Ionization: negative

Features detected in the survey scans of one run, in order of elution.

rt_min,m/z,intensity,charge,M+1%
1.67,472.716,2.1e1,-,-
1.67,547.653,1.5e1,-,-
1.73,303.772,3.6e1,-,-
1.73,310.774,3.4e1,-,-
1.80,148.896,1.9e1,-,-
1.82,246.927,3.9e1,-,-
1.82,140.895,2.5e1,-,-
1.84,142.891,1.8e1,-,-
1.85,245.849,3.0e1,-,-
1.87,239.860,1.6e1,-,-
1.94,821.111,4.2e1,-,-
1.94,137.004,2.7e1,-,-
1.96,234.864,1.4e1,-,-
1.99,238.860,2.9e1,-,-
2.01,240.858,3.8e1,-,-
2.01,298.785,1.9e1,-,-
2.04,146.895,3.4e1,-,-
2.04,184.884,1.2e1,-,-
2.04,456.653,1.1e1,-,-
2.09,144.892,2.6e1,-,-
2.09,527.698,1.6e1,-,-
2.09,272.790,1.4e1,-,-
2.11,361.706,2.7e1,-,-
2.13,202.888,2.2e1,-,-
2.13,450.665,2.2e1,-,-
2.13,222.821,1.8e1,-,-
2.13,148.897,1.6e1,-,-
2.13,237.865,1.5e1,-,-
2.14,220.821,2.3e1,-,-
2.14,503.602,1.4e1,-,-
2.16,362.720,3.2e1,-,-
2.18,301.774,3.7e1,-,-
2.18,342.844,2.1e1,-,-
2.18,452.663,1.8e1,-,-
2.19,102.934,1.9e1,-,-
2.21,146.892,3.8e1,-,-
2.21,143.894,2.7e1,-,-
2.21,449.668,1.5e1,-,-
2.21,490.773,1.3e1,-,-
2.24,101.962,1.1e1,-,-
2.26,250.934,3.6e1,-,-
2.26,590.637,1.0e1,-,-
2.28,533.686,2.3e1,-,-
2.28,365.705,2.2e1,-,-
2.30,166.888,1.8e1,-,-
2.31,299.779,3.1e1,-,-
2.35,101.964,1.5e1,-,-
2.35,234.866,1.4e1,-,-
2.36,240.858,3.1e1,-,-
2.36,299.784,3.1e1,-,-
2.36,542.731,1.7e1,-,-
2.38,303.772,3.6e1,-,-
2.38,310.781,3.0e1,-,-
2.38,270.857,2.5e1,-,-
2.38,166.885,1.9e1,-,-
2.38,163.888,1.6e1,-,-
2.38,597.582,1.3e1,-,-
2.40,190.881,2.1e1,-,-
2.40,217.820,1.7e1,-,-
2.41,296.786,2.7e1,-,-
2.41,145.894,2.3e1,-,-
2.43,146.892,3.4e1,-,-
2.43,270.854,2.1e1,-,-
2.43,527.682,1.9e1,-,-
2.43,214.824,1.5e1,-,-
2.45,360.712,3.4e1,-,-
2.45,220.819,2.8e1,-,-
2.45,142.893,2.3e1,-,-
2.45,508.614,1.5e1,-,-
2.45,260.812,8.1e0,-,-
2.47,145.890,1.7e1,-,-
2.47,174.888,1.6e1,-,-
2.47,379.697,1.1e1,-,-
2.48,364.716,4.1e1,-,-
2.48,361.712,2.0e1,-,-
2.48,316.864,1.2e1,-,-
2.50,301.778,3.4e1,-,-
2.50,450.661,2.0e1,-,-
2.50,401.798,1.6e1,-,-
2.52,244.853,3.0e1,-,-
2.52,148.897,1.9e1,-,-
2.52,592.572,1.7e1,-,-
2.55,240.854,3.4e1,-,-
2.55,140.893,2.4e1,-,-
2.55,137.003,2.3e1,-,-
2.55,187.882,1.6e1,-,-
2.57,144.890,2.6e1,-,-
2.57,143.896,2.3e1,-,-
2.57,450.666,1.9e1,-,-
2.57,238.863,1.7e1,-,-
2.57,369.718,1.4e1,-,-
2.57,418.786,1.4e1,-,-
2.57,558.660,1.2e1,-,-
2.58,366.718,3.0e1,-,-
2.60,102.930,1.2e1,-,-
2.62,248.928,3.5e1,-,-
2.62,298.788,2.9e1,-,-
2.62,448.667,2.7e1,-,-
2.62,258.826,1.2e1,-,-
2.62,214.818,9.1e0,-,-
2.64,494.715,1.4e1,-,-
2.65,309.768,2.5e1,-,-
2.65,360.711,2.5e1,-,-
2.65,535.703,1.2e1,-,-
2.65,316.772,9.3e0,-,-
2.67,247.930,3.0e1,-,-
2.67,396.817,1.2e1,-,-
2.69,450.658,2.3e1,-,-
2.69,190.880,2.3e1,-,-
2.70,184.885,1.4e1,-,-
2.72,364.726,3.1e1,-,-
2.72,365.709,2.6e1,-,-
2.74,429.795,2.1e1,-,-
2.74,394.819,1.9e1,-,-
2.74,589.552,1.5e1,-,-
2.75,303.779,4.2e1,-,-
2.75,508.604,1.8e1,-,-
2.75,344.851,1.7e1,-,-
2.75,216.824,1.7e1,-,-
2.77,372.722,1.3e1,-,-
2.77,446.673,1.1e1,-,-
2.79,301.777,3.9e1,-,-
2.79,447.672,2.5e1,-,-
2.79,493.709,9.7e0,-,-
2.84,148.898,1.7e1,-,-
2.84,438.662,1.4e1,-,-
2.86,301.781,3.8e1,-,-
2.86,442.672,1.6e1,-,-
2.87,363.717,3.1e1,-,-
2.89,250.935,4.0e1,-,-
2.89,357.706,9.1e0,-,-
2.92,246.854,2.5e1,-,-
2.92,236.863,2.1e1,-,-
2.92,504.608,1.1e1,-,-
2.94,247.935,3.0e1,-,-
2.94,309.777,1.6e1,-,-
2.96,145.894,2.5e1,-,-
2.96,190.886,2.3e1,-,-
2.98,299.781,2.8e1,-,-
2.98,219.824,1.9e1,-,-
2.99,240.860,3.9e1,-,-
2.99,488.757,1.3e1,-,-
2.99,189.884,1.1e1,-,-
3.01,394.821,1.8e1,-,-
3.01,243.853,1.8e1,-,-
3.04,190.881,2.9e1,-,-
3.04,140.895,2.5e1,-,-
3.04,216.823,2.1e1,-,-
3.04,218.825,1.9e1,-,-
3.04,234.865,1.4e1,-,-
3.06,144.888,3.2e1,-,-
3.06,220.822,2.6e1,-,-
3.06,359.707,2.0e1,-,-
3.06,414.749,1.5e1,-,-
3.08,144.892,2.8e1,-,-
3.08,363.708,2.7e1,-,-
3.08,296.789,2.5e1,-,-
3.09,270.861,2.1e1,-,-
3.09,202.888,2.0e1,-,-
3.13,444.993,3.6e1,-,-
3.15,244.850,2.9e1,-,-
3.18,237.861,1.8e1,-,-
3.18,234.869,1.7e1,-,-
3.18,188.884,1.5e1,-,-
3.20,362.720,3.1e1,-,-
3.20,366.722,2.7e1,-,-
3.20,299.787,2.7e1,-,-
3.20,247.929,2.4e1,-,-
3.20,509.625,1.7e1,-,-
3.21,784.127,3.0e1,-,-
3.21,148.897,2.3e1,-,-
3.21,429.793,1.8e1,-,-
3.23,220.818,2.0e1,-,-
3.23,246.856,1.9e1,-,-
3.23,449.662,1.8e1,-,-
3.23,166.887,1.6e1,-,-
3.25,142.893,1.9e1,-,-
3.25,450.749,1.7e1,-,-
3.27,246.932,3.0e1,-,-
3.28,310.780,3.0e1,-,-
3.28,270.858,2.4e1,-,-
3.28,360.707,2.3e1,-,-
3.30,216.821,2.0e1,-,-
3.30,309.775,1.7e1,-,-
3.37,244.853,2.6e1,-,-
3.40,242.855,2.8e1,-,-
3.40,238.860,2.5e1,-,-
3.40,451.668,1.9e1,-,-
3.44,187.882,1.4e1,-,-
3.45,246.928,3.8e1,-,-
3.45,190.881,2.5e1,-,-
3.45,140.897,2.3e1,-,-
3.45,342.846,1.9e1,-,-
3.45,358.711,1.7e1,-,-
3.47,248.933,3.6e1,-,-
3.47,142.893,2.1e1,-,-
3.49,310.775,3.5e1,-,-
3.49,363.709,3.2e1,-,-
3.49,148.901,1.9e1,-,-
3.55,137.004,2.5e1,-,-
3.59,144.895,2.8e1,-,-
3.61,190.884,2.3e1,-,-
3.61,451.674,1.5e1,-,-
3.62,362.723,3.4e1,-,-
3.62,246.929,3.2e1,-,-
3.62,450.650,1.7e1,-,-
3.62,166.886,1.6e1,-,-
3.64,299.780,3.2e1,-,-
3.64,188.880,1.6e1,-,-
3.66,508.616,1.8e1,-,-
3.69,915.075,3.2e1,-,-
3.79,166.883,2.1e1,-,-
3.79,137.003,1.7e1,-,-
3.81,246.928,2.8e1,-,-
3.81,429.793,1.7e1,-,-
3.83,248.930,3.5e1,-,-
3.83,299.782,3.4e1,-,-
3.83,361.709,1.9e1,-,-
3.84,308.773,3.8e1,-,-
3.84,738.025,3.6e1,-,-
3.84,238.863,2.3e1,-,-
3.84,142.893,1.8e1,-,-
3.86,184.884,1.6e1,-,-
3.88,300.779,3.7e1,-,-
3.88,301.781,3.2e1,-,-
3.88,363.705,1.6e1,-,-
3.88,202.889,1.5e1,-,-
3.89,250.936,3.9e1,-,-
3.89,307.779,3.3e1,-,-
3.89,163.888,2.0e1,-,-
3.89,174.888,1.7e1,-,-
4.00,220.820,2.3e1,-,-
4.01,307.775,4.1e1,-,-
4.01,146.894,3.8e1,-,-
4.05,675.049,3.7e1,-,-
4.05,878.873,2.9e1,-,-
4.05,238.861,1.8e1,-,-
4.06,137.005,2.1e1,-,-
4.08,244.846,2.5e1,-,-
4.08,140.896,2.0e1,-,-
4.08,827.103,1.2e1,-,-
4.10,593.121,4.1e1,-,-
4.13,362.717,3.1e1,-,-
4.13,148.895,1.4e1,-,-
4.15,220.822,3.2e1,-,-
4.17,143.893,2.8e1,-,-
4.17,142.892,1.8e1,-,-
4.17,188.880,1.7e1,-,-
4.17,145.893,1.6e1,-,-
4.18,144.891,3.0e1,-,-
4.18,429.789,2.3e1,-,-
4.18,166.888,2.1e1,-,-
4.32,240.858,3.7e1,-,-
4.34,144.891,2.6e1,-,-
4.39,301.776,3.4e1,-,-
4.39,246.929,3.3e1,-,-
4.39,137.003,2.3e1,-,-
4.39,148.898,2.0e1,-,-
4.39,188.881,1.3e1,-,-
4.40,303.775,4.0e1,-,-
4.40,798.991,3.8e1,-,-
4.40,250.937,3.4e1,-,-
4.42,696.052,2.7e1,-,-
4.42,366.701,1.6e1,-,-
4.42,219.824,1.4e1,-,-
4.44,247.934,2.0e1,-,-
4.44,166.884,1.6e1,-,-
4.47,145.894,2.5e1,-,-
4.47,296.788,2.3e1,-,-
4.47,140.895,2.2e1,-,-
4.47,593.560,1.7e1,-,-
4.49,146.893,3.9e1,-,-
4.49,238.859,1.9e1,-,-
4.49,218.825,1.9e1,-,-
4.49,163.884,1.6e1,-,-
4.51,310.777,3.3e1,-,-
4.51,270.856,2.6e1,-,-
4.52,248.933,2.9e1,-,-
4.63,624.150,3.0e1,-,-
4.68,246.930,2.7e1,-,-
4.69,146.895,4.2e1,-,-
4.71,142.890,2.2e1,-,-
4.73,717.258,3.4e1,-,-
4.73,303.777,3.2e1,-,-
4.73,242.859,3.1e1,-,-
4.73,188.880,1.5e1,-,-
4.73,216.820,1.4e1,-,-
4.74,148.898,2.2e1,-,-
4.74,449.670,1.7e1,-,-
4.76,250.935,3.7e1,-,-
4.76,446.674,2.2e1,-,-
4.78,563.040,2.9e1,-,-
4.80,220.823,2.6e1,-,-
4.81,418.779,2.2e1,-,-
4.81,270.857,2.2e1,-,-
4.83,363.710,2.4e1,-,-
4.83,187.883,1.9e1,-,-
4.85,481.959,4.1e1,-,-
4.86,260.886,3.0e1,-,-
4.86,115.001,2.9e1,-,-
4.86,184.881,1.8e1,-,-
4.88,190.883,2.3e1,-,-
4.90,143.892,2.8e1,-,-
4.90,238.863,2.0e1,-,-
4.91,242.854,3.8e1,-,-
4.91,364.717,2.5e1,-,-
4.93,301.781,3.6e1,-,-
4.95,301.776,3.0e1,-,-
4.95,239.865,1.5e1,-,-
4.95,322.742,1.3e1,-,-
4.97,300.781,4.0e1,-,-
4.97,246.851,3.3e1,-,-
4.97,363.716,2.2e1,-,-
4.97,142.890,2.0e1,-,-
4.97,219.821,1.8e1,-,-
4.97,184.886,1.7e1,-,-
4.98,258.822,1.8e1,-,-
5.00,588.577,1.6e1,-,-
5.00,513.631,1.6e1,-,-
5.00,174.891,1.5e1,-,-
5.00,505.132,1.5e1,-,-
5.00,192.881,1.1e1,-,-
5.02,240.857,4.0e1,-,-
5.02,577.135,3.5e1,1,49
5.02,389.115,2.9e1,-,-
5.02,145.894,1.8e1,-,-
5.02,243.852,1.7e1,-,-
5.02,216.816,1.0e1,-,-
5.03,237.867,1.4e1,-,-
5.05,303.776,4.1e1,-,-
5.05,361.705,2.0e1,-,-
5.05,430.793,1.3e1,-,-
5.07,163.888,1.8e1,-,-
5.08,882.304,3.2e1,1,72
5.10,340.844,2.2e1,-,-
5.10,429.791,1.9e1,-,-
5.10,367.744,1.8e1,-,-
5.10,260.816,1.5e1,-,-
5.12,344.848,2.5e1,-,-
5.12,216.823,1.9e1,-,-
5.12,402.700,1.4e1,-,-
5.14,360.713,2.9e1,-,-
5.14,309.782,2.3e1,-,-
5.14,184.883,2.0e1,-,-
5.14,238.865,2.0e1,-,-
5.15,148.902,2.2e1,-,-
5.15,204.885,1.3e1,-,-
5.17,362.709,3.1e1,-,-
5.17,299.780,3.1e1,-,-
5.17,220.823,2.8e1,-,-
5.17,234.863,1.7e1,-,-
5.19,300.778,4.1e1,-,-
5.19,102.929,1.8e1,-,-
5.19,621.042,1.6e1,-,-
5.19,322.740,1.5e1,-,-
5.19,449.674,1.4e1,-,-
5.19,316.862,1.1e1,-,-
5.20,270.851,2.4e1,-,-
5.20,174.888,1.8e1,-,-
5.22,310.777,3.5e1,-,-
5.22,240.862,3.5e1,-,-
5.22,1200.301,3.4e1,1,81
5.22,340.850,2.5e1,-,-
5.22,401.789,2.1e1,-,-
5.22,214.823,1.5e1,-,-
5.22,507.606,1.4e1,-,-
5.24,309.777,2.7e1,-,-
5.25,312.775,2.1e1,-,-
5.25,243.849,1.4e1,-,-
5.27,301.773,3.2e1,-,-
5.27,218.824,2.0e1,-,-
5.27,607.661,8.9e0,-,-
5.29,442.669,1.4e1,-,-
5.31,137.004,2.4e1,-,-
5.32,140.895,3.1e1,-,-
5.32,187.883,1.5e1,-,-
5.32,192.885,1.3e1,-,-
5.34,244.848,2.6e1,-,-
5.34,450.665,2.1e1,-,-
5.34,322.745,1.9e1,-,-
5.34,163.884,1.7e1,-,-
5.36,362.713,3.0e1,-,-
5.36,238.859,2.6e1,-,-
5.36,115.915,1.9e1,-,-
5.36,245.850,1.2e1,-,-
5.36,609.613,1.0e1,-,-
5.37,360.716,3.1e1,-,-
5.37,270.857,2.9e1,-,-
5.37,365.703,2.6e1,-,-
5.37,361.712,2.5e1,-,-
5.37,401.795,2.3e1,-,-
5.37,247.933,1.8e1,-,-
5.37,319.754,1.4e1,-,-
5.37,445.664,1.3e1,-,-
5.37,562.683,9.1e0,-,-
5.39,220.824,3.6e1,-,-
5.41,1024.213,2.9e1,-,-
5.41,298.780,2.3e1,-,-
5.43,190.881,2.6e1,-,-
5.43,296.789,1.8e1,-,-
